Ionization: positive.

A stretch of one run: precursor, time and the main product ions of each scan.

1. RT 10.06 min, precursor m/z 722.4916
439.206:6 551.326:6 663.455:15 664.464:4 685.438:100 686.441:21 720.821:5

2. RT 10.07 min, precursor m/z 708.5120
383.133:18 495.263:18 551.327:32 607.387:29 663.457:100 664.453:39 706.149:51 706.491:49 706.816:27 708.516:87

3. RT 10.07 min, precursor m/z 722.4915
327.080:5 383.142:4 439.193:4 495.262:10 551.329:10 607.380:6 663.451:12 664.455:8 685.436:100 686.439:35

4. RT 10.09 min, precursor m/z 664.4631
327.078:39 383.139:53 439.204:44 495.266:100 496.275:20 551.325:47 552.325:30 607.395:39 608.399:20 664.457:63

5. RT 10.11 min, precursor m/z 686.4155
455.061:100

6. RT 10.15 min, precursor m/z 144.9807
121.941:5 121.966:100 123.969:4 131.962:24 133.956:5 144.979:31

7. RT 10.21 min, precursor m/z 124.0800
83.032:47 83.061:100 108.057:47 119.961:64

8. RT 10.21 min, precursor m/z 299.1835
161.101:5 162.995:4 173.080:4 177.982:6 184.891:4 217.107:4 253.173:13 259.953:5 295.218:4 299.185:100

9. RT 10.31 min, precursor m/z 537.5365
281.288:14 282.279:100 283.280:35 299.306:28 300.303:7 336.779:8 357.153:6 472.787:7 489.809:9 537.531:95

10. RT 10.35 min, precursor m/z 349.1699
132.984:62 185.116:67 236.243:51 236.950:74 294.104:77 302.960:64 323.000:54 343.981:56 347.171:92 347.190:100

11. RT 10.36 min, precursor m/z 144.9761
103.958:7 115.966:4 121.966:100 123.963:7 131.961:26
